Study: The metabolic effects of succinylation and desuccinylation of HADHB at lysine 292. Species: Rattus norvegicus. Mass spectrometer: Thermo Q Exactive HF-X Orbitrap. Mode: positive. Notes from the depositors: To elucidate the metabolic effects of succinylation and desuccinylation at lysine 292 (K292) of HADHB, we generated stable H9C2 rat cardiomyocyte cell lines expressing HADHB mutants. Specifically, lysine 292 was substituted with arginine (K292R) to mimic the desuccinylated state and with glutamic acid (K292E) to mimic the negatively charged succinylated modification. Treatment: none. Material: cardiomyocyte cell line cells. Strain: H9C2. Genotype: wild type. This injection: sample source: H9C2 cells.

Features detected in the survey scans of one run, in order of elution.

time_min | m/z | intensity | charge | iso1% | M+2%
6.88 | 754.5250 | 6.0e6 | - | - | -
6.88 | 346.2213 | 5.7e6 | - | - | -
6.88 | 433.1776 | 4.3e6 | - | - | -
6.88 | 326.3421 | 4.1e6 | - | - | -
6.88 | 526.3137 | 3.3e6 | - | - | -
6.88 | 832.5777 | 3.1e6 | - | - | -
6.88 | 770.5958 | 2.7e6 | - | - | -
6.88 | 201.1638 | 2.2e6 | - | - | -
6.88 | 122.0967 | 1.6e6 | - | - | -
6.88 | 786.5109 | 1.5e6 | - | - | -
6.88 | 738.5410 | 1.4e6 | - | - | -
6.88 | 84.6219 | 1.2e6 | - | - | -
6.88 | 110.0203 | 1.1e6 | - | - | -
6.90 | 312.3259 | 1.0e7 | 1 | 32 | -
6.90 | 766.5780 | 6.6e6 | 1 | 49 | -
6.90 | 295.2270 | 3.0e6 | - | - | -
6.90 | 342.3370 | 2.4e6 | - | - | -
6.90 | 837.6167 | 2.3e6 | - | - | -
6.90 | 332.3317 | 2.2e6 | - | - | -
6.90 | 804.5509 | 2.0e6 | - | - | -
6.90 | 793.5910 | 2.0e6 | - | - | -
6.90 | 676.5398 | 1.9e6 | - | - | -
6.90 | 119.0858 | 1.9e6 | - | - | -
6.90 | 137.0461 | 1.8e6 | - | - | -
6.90 | 249.1852 | 1.6e6 | - | - | -
6.90 | 761.5030 | 1.5e6 | - | - | -
6.90 | 127.1233 | 1.4e6 | - | - | -
6.90 | 120.0800 | 1.1e6 | - | - | -
6.90 | 81.5050 | 1.1e6 | - | - | -
6.91 | 701.5594 | 9.7e6 | - | - | -
6.91 | 692.5156 | 3.6e6 | - | - | -
6.91 | 204.1387 | 3.3e6 | - | - | -
6.91 | 120.1021 | 1.9e6 | - | - | -
6.91 | 765.5571 | 1.7e6 | - | - | -
6.91 | 761.6722 | 1.3e6 | - | - | -
6.91 | 203.1797 | 1.2e6 | - | - | -
6.92 | 544.3386 | 1.1e7 | - | - | -
6.92 | 221.1170 | 4.5e6 | - | - | -
6.92 | 924.7127 | 3.8e6 | 1 | 67 | -
6.92 | 130.5853 | 3.3e6 | - | - | -
6.92 | 130.5913 | 2.2e6 | - | - | -
6.92 | 811.6654 | 2.0e6 | - | - | -
6.92 | 462.2971 | 1.8e6 | - | - | -
6.92 | 128.1435 | 1.6e6 | - | - | -
6.92 | 86.9506 | 1.2e6 | - | - | -
6.93 | 454.3386 | 6.2e6 | - | - | -
6.93 | 530.3219 | 5.1e6 | - | - | -
6.93 | 749.5313 | 4.2e6 | - | - | -
6.93 | 294.2063 | 4.1e6 | - | - | -
6.93 | 410.3110 | 3.2e6 | - | - | -
6.93 | 542.3892 | 2.2e6 | - | - | -
6.93 | 258.2421 | 2.0e6 | - | - | -
6.93 | 203.1067 | 1.1e6 | - | - | -
6.93 | 190.1496 | 1.1e6 | - | - | -
6.93 | 84.3954 | 1.1e6 | - | - | -
6.93 | 84.2864 | 1.1e6 | - | - | -
6.96 | 621.4149 | 9.3e6 | - | - | -
6.96 | 482.3584 | 9.2e6 | - | - | -
6.96 | 748.5308 | 5.2e6 | - | - | -
6.96 | 239.1059 | 2.7e6 | - | - | -
6.97 | 555.4082 | 9.3e6 | - | - | -
6.97 | 512.3767 | 8.1e6 | - | - | -
6.97 | 272.2572 | 4.9e6 | - | - | -
6.98 | 121.0981 | 1.0e7 | - | - | -
6.98 | 469.3938 | 8.0e6 | - | - | -
6.98 | 469.3604 | 4.3e6 | - | - | -
6.98 | 132.1050 | 4.0e6 | - | - | -
6.98 | 110.3419 | 3.8e6 | - | - | -
6.98 | 177.1119 | 3.6e6 | - | - | -
6.98 | 121.3439 | 3.6e6 | - | - | -
6.98 | 121.3485 | 3.4e6 | - | - | -
6.98 | 327.2016 | 3.2e6 | - | - | -
7.00 | 99.0804 | 5.9e6 | - | - | -
7.00 | 110.3376 | 3.1e6 | - | - | -
7.00 | 313.2361 | 2.6e6 | - | - | -
7.00 | 111.3298 | 2.0e6 | - | - | -
7.01 | 512.4187 | 1.0e7 | 1 | 38 | -
7.01 | 99.0844 | 5.3e6 | - | - | -
7.03 | 424.3619 | 1.0e7 | 1 | 30 | -
7.03 | 357.2607 | 7.6e6 | - | - | -
7.03 | 726.5375 | 3.8e6 | - | - | -
7.03 | 745.5942 | 3.4e6 | - | - | -
7.05 | 279.1588 | 8.0e6 | - | - | -
7.05 | 763.5967 | 6.4e6 | - | - | -
7.05 | 792.5859 | 4.0e6 | - | - | -
7.05 | 406.3691 | 3.5e6 | - | - | -
7.05 | 778.5687 | 3.5e6 | - | - | -
7.05 | 84.5076 | 3.2e6 | - | - | -
7.05 | 341.2686 | 2.5e6 | - | - | -
7.05 | 105.0425 | 2.3e6 | - | - | -
7.05 | 101.0888 | 2.0e6 | - | - | -
7.05 | 260.2375 | 1.9e6 | - | - | -
7.06 | 707.5357 | 1.1e7 | - | - | -
7.06 | 510.3540 | 8.9e6 | - | - | -
7.06 | 149.0231 | 4.2e6 | - | - | -
7.06 | 748.5194 | 3.3e6 | - | - | -
7.06 | 773.5881 | 3.3e6 | - | - | -
7.06 | 754.5333 | 3.3e6 | - | - | -
7.06 | 717.5813 | 3.3e6 | - | - | -
7.06 | 108.0811 | 2.4e6 | - | - | -
